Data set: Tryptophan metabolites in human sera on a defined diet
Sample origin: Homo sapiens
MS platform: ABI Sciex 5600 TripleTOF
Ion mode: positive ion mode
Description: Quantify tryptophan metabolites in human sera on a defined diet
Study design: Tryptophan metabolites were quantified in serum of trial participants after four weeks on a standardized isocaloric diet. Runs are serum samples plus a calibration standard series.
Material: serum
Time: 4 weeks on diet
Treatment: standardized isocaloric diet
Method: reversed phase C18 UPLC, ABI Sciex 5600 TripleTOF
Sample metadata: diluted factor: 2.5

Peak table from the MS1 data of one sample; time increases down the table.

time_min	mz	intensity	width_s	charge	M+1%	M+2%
2.30	293.885	1.3e2	18	-	-	-
2.30	99.126	1.3e2	14	-	-	-
2.30	202.971	1.3e2	11	-	-	-
2.30	129.028	1.2e2	16	-	-	-
2.30	113.068	9.9e1	25	-	-	-
2.30	250.064	6.7e1	23	-	-	-
2.30	205.179	6.7e1	14	-	-	-
2.30	157.111	5.3e1	21	-	-	-
2.34	75.049	5.2e1	103	-	-	-
2.38	183.131	1.1e2	21	-	-	-
2.38	204.107	5.9e1	21	-	-	-
2.42	101.068	2.9e2	9	-	-	-
2.42	86.102	1.5e2	57	-	-	-
2.42	141.067	9.6e1	9	-	-	-
2.42	211.079	9.3e1	14	-	-	-
2.42	139.053	4.7e1	23	-	-	-
2.46	243.109	3.1e2	23	-	-	-
2.46	151.075	2.2e2	16	-	-	-
2.46	133.941	2.2e2	12	-	-	-
2.46	171.014	1.2e2	16	-	-	-
2.46	225.095	1.2e2	9	-	-	-
2.46	271.292	1.2e2	53	-	-	-
2.46	384.342	1.1e2	23	-	-	-
2.46	131.941	1.0e2	30	-	-	-
2.46	140.000	9.4e1	28	-	-	-
2.46	87.950	8.5e1	53	-	-	-
2.46	132.076	8.4e1	34	-	-	-
2.46	200.110	7.3e1	7	-	-	-
2.46	131.129	7.2e1	14	-	-	-
2.46	125.978	6.2e1	28	-	-	-
2.46	130.171	5.4e1	16	-	-	-
2.46	81.039	5.0e1	12	-	-	-
2.46	139.015	4.7e1	14	-	-	-
2.49	354.358	7.3e1	14	-	-	-
2.49	116.983	5.5e1	25	-	-	-
2.49	107.093	4.6e1	21	-	-	-
2.49	192.177	4.6e1	23	-	-	-
2.49	243.908	4.5e1	16	-	-	-
2.49	160.981	3.9e1	18	-	-	-
2.57	143.047	9.4e1	25	-	-	-
2.57	125.070	8.9e1	28	-	-	-
2.57	186.129	6.8e1	18	-	-	-
2.57	151.935	5.6e1	23	-	-	-
2.57	118.948	5.6e1	18	-	-	-
2.57	215.038	5.4e1	46	-	-	-
2.57	242.283	5.4e1	21	-	-	-
2.57	103.046	3.2e1	18	-	-	-
2.61	144.078	1.9e2	23	-	-	-
2.61	154.981	5.7e1	34	-	-	-
2.65	185.099	3.8e2	14	-	-	-
2.65	384.347	9.2e1	16	-	-	-
2.65	200.095	9.1e1	28	-	-	-
2.65	132.976	5.4e1	16	-	-	-
2.65	70.070	5.4e1	21	-	-	-
2.65	115.949	5.1e1	76	-	-	-
2.65	101.949	4.9e1	23	-	-	-
2.65	135.055	4.2e1	21	-	-	-
2.65	182.081	4.1e1	21	-	-	-
2.69	211.129	2.7e2	9	-	-	-
2.69	355.111	2.6e2	16	-	-	-
2.69	156.981	2.1e2	30	-	-	-
2.69	167.933	1.7e2	25	-	-	-
2.69	367.339	1.6e2	14	-	-	-
2.69	166.065	1.2e2	9	-	-	-
2.69	153.068	9.6e1	39	-	-	-
2.69	109.109	9.5e1	67	-	-	-
2.69	162.125	9.3e1	14	-	-	-
2.69	90.954	9.1e1	37	-	-	-
2.69	102.021	6.6e1	23	-	-	-
2.69	239.262	5.6e1	18	-	-	-
2.72	143.971	3.5e2	41	-	-	-
2.72	59.053	2.2e2	30	-	-	-
2.72	175.993	2.1e2	37	-	-	-
2.72	84.966	1.8e2	28	-	-	-
2.72	94.972	1.6e2	28	-	-	-
2.72	145.968	1.3e2	51	-	-	-
2.72	73.950	1.1e2	37	-	-	-
2.72	132.113	8.1e1	32	-	-	-
2.72	111.089	6.8e1	44	-	-	-
2.72	159.128	5.0e1	51	-	-	-
2.72	123.127	4.5e1	37	-	-	-
2.76	89.946	8.3e2	18	-	-	-
2.76	352.350	7.6e2	16	1	39	-
2.76	123.064	5.3e2	9	-	-	-
2.76	98.969	4.9e2	18	-	-	-
2.76	173.144	4.7e2	14	-	-	-
2.76	99.977	4.5e2	16	-	-	-
2.76	225.280	4.5e2	28	-	-	-
2.76	127.050	3.9e2	28	-	-	-
2.76	167.087	3.9e2	28	-	-	-
2.76	97.975	3.7e2	30	-	-	-
2.76	236.963	3.6e2	39	-	-	-
2.76	110.068	3.2e2	11	-	-	-
2.76	130.061	3.2e2	23	-	-	-
2.76	219.197	3.1e2	16	-	-	-
2.76	313.175	3.0e2	14	-	-	-
2.76	279.122	2.8e2	32	-	-	-
2.76	182.978	2.8e2	16	-	-	-
2.76	98.991	2.8e2	60	-	-	-
2.76	114.980	2.7e2	28	-	-	-
